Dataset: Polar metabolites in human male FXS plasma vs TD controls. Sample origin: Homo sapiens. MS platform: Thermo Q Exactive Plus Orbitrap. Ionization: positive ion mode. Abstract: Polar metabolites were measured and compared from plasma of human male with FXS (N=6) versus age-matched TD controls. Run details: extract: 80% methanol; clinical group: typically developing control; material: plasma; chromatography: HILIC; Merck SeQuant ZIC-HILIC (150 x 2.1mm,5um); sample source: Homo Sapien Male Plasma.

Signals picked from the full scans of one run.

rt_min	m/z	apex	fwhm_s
0.22	90.092	8.6e5	16
0.39	95.061	7.5e5	23
0.48	88.076	4.3e6	25
0.48	90.092	7.2e5	10
0.53	168.069	3.6e6	40
0.73	95.061	6.5e5	12
0.75	131.162	9.8e5	22
0.87	130.159	1.1e7	38
0.92	88.076	4.5e6	36
0.99	95.061	7.2e5	16
0.99	140.118	6.1e5	62
1.06	123.055	3.8e6	61
1.13	95.061	7.1e5	9
1.30	88.076	4.6e6	19
1.38	131.118	1.4e6	61
1.57	237.196	9.7e5	45
1.57	95.061	7.3e5	39
1.57	140.118	6.0e5	27
1.59	125.071	2.2e6	77
1.64	168.069	2.8e6	17
1.69	88.076	4.4e6	16
1.79	619.490	1.8e6	6
1.79	617.474	9.2e5	7
1.79	642.566	5.8e5	7
1.81	475.297	6.5e5	7
1.81	492.323	5.8e5	7
1.83	279.231	5.4e6	10
1.83	281.247	4.7e6	10
1.83	299.258	4.0e6	10
1.83	577.482	3.4e6	10
1.83	595.492	2.6e6	9
1.83	317.268	1.8e6	9
1.83	263.236	1.7e6	9
1.83	575.466	1.7e6	10
1.83	612.519	1.4e6	7
1.83	579.498	1.3e6	10
1.83	559.472	1.1e6	9
1.83	597.508	1.1e6	10
1.83	593.476	1.1e6	10
1.83	614.535	1.0e6	7
1.83	627.534	8.3e5	7
1.83	561.487	7.6e5	9
1.83	277.216	7.6e5	16
1.83	207.174	7.6e5	13
1.83	245.226	6.2e5	9
1.83	610.503	6.1e5	11
1.83	557.456	6.0e5	10
1.86	86.951	1.6e6	7
1.86	297.242	1.2e6	10
1.86	531.407	1.1e6	7
1.86	523.436	9.5e5	10
1.86	495.404	6.5e5	11
1.86	430.380	6.3e5	8
1.88	485.289	2.7e6	13
1.88	502.316	2.2e6	13
1.88	521.419	2.2e6	13
1.88	84.396	2.0e6	6
1.88	834.599	1.8e6	14
1.88	792.588	1.1e6	16
1.88	251.200	9.5e5	13
1.88	830.568	5.7e5	13
1.90	782.568	4.7e7	16
1.90	806.568	1.4e7	13
1.90	810.599	1.2e7	16
1.90	808.582	9.0e6	14
1.90	780.552	4.5e6	16
1.90	768.588	2.9e6	16
1.90	766.573	2.6e6	16
1.90	469.388	2.6e6	13
1.90	86.952	2.4e6	10
1.90	794.604	2.4e6	17
1.90	742.573	1.5e6	17
1.90	87.063	1.2e6	14
1.90	467.372	9.9e5	13
1.90	519.404	9.3e5	13
1.90	832.583	8.9e5	13
1.90	465.357	7.9e5	13
1.90	539.430	7.5e5	13
1.90	223.169	7.4e5	16
1.90	89.618	6.5e5	11
1.90	449.362	6.3e5	13
1.93	784.582	2.3e7	17
1.93	84.285	4.2e6	16
1.93	299.138	1.1e6	11
1.93	398.232	9.9e5	13
1.93	87.176	9.1e5	14
1.93	744.588	8.0e5	17
1.95	758.568	8.0e7	17
1.95	786.599	2.0e7	18
1.95	585.270	4.5e6	11
1.95	756.553	2.9e6	16
1.95	393.285	2.7e6	10
1.95	376.259	1.9e6	10
1.95	84.396	1.8e6	11
1.95	732.553	1.6e6	16
1.95	772.584	1.3e6	17
1.95	84.284	1.1e6	17
1.95	744.552	9.8e5	16
1.95	87.399	9.1e5	13
1.95	449.312	8.1e5	10
1.95	796.582	7.5e5	13
1.95	730.538	6.9e5	16
1.95	84.509	6.3e5	16
1.97	796.618	9.1e5	18
1.97	91.055	6.5e5	23
1.97	149.023	5.9e5	14
1.97	415.211	5.8e5	10
2.00	387.179	6.4e6	10
2.00	136.062	2.8e6	7
2.00	404.206	2.0e6	10
2.00	105.070	1.2e6	10
2.00	432.237	1.1e6	11
2.05	701.558	4.6e6	13
2.05	729.589	1.3e6	14
2.05	243.183	7.0e5	10
2.07	675.542	2.9e6	14
2.07	689.558	9.2e5	14
2.07	520.508	8.4e5	46
2.07	158.154	7.6e5	9
2.07	315.133	7.1e5	10
2.09	703.574	6.3e6	17
2.09	286.143	3.1e6	10
2.09	240.114	1.2e6	10
2.12	568.339	3.3e6	11
2.12	502.292	2.0e6	10
2.12	480.308	1.9e6	13
2.12	570.356	1.3e6	11
2.12	426.357	9.0e5	13
2.12	548.370	6.6e5	11
2.12	785.649	6.1e5	23
2.14	524.370	4.8e7	13
2.14	544.339	2.2e7	13
2.14	546.355	6.4e6	11
2.14	478.292	3.5e6	11
2.14	372.158	1.9e6	11
2.14	400.342	8.8e5	13
2.14	204.105	8.2e5	8
2.14	811.663	6.9e5	21
2.14	125.000	6.7e5	27
2.16	522.355	4.2e7	13
2.19	520.339	1.4e8	13
2.19	510.355	3.3e6	13
2.19	184.073	3.0e6	28
2.19	542.322	2.0e6	14
2.19	480.344	1.7e6	13
2.19	508.376	8.7e5	13
2.19	454.292	7.7e5	11
2.19	98.984	5.8e5	27
2.21	496.339	1.6e8	13
2.21	290.268	6.8e6	11
2.21	518.323	2.4e6	16
2.21	398.326	6.7e5	11
2.23	482.360	1.2e6	11
2.26	494.324	4.5e6	11
2.26	370.294	3.1e6	10
2.26	482.324	3.0e6	11
2.26	372.310	1.0e6	11
2.26	508.339	7.1e5	13
2.26	478.328	6.2e5	7
2.28	468.308	3.3e6	10
2.28	368.279	1.7e6	10
2.30	585.270	3.7e6	16
2.30	226.180	1.1e6	9
2.33	256.109	1.9e7	11
2.33	238.099	1.4e7	13
2.33	344.279	9.1e6	10
2.33	432.310	8.4e5	9
2.33	343.295	6.4e5	9
2.33	356.279	6.2e5	9
2.33	450.320	5.7e5	10
2.35	342.263	3.0e6	10
2.35	414.300	8.8e5	10
2.38	330.263	1.4e6	9
2.38	512.334	1.1e6	11
2.40	432.141	1.7e6	7
2.40	272.104	6.1e5	11
2.40	464.191	5.7e5	7
2.42	316.248	6.9e7	9
2.42	195.087	1.3e7	9
2.42	314.232	9.7e6	7
2.42	526.264	1.9e6	6
2.42	302.196	1.6e6	7
2.42	328.248	1.3e6	9
2.42	239.148	8.8e5	7
2.42	338.082	8.2e5	11
2.42	114.091	7.9e5	7
2.42	463.232	6.9e5	9
2.42	248.131	6.6e5	6
2.45	288.216	3.5e7	7
2.45	302.232	3.5e6	9
2.45	310.201	1.5e6	7
2.45	312.216	1.1e6	7
2.45	239.139	7.8e5	17
2.45	300.216	7.4e5	7
2.47	123.055	3.3e6	18
2.47	185.128	2.6e6	13
2.47	195.123	1.1e6	16
2.47	564.185	6.6e5	9
2.52	86.097	6.3e6	52
2.52	286.201	2.7e6	20
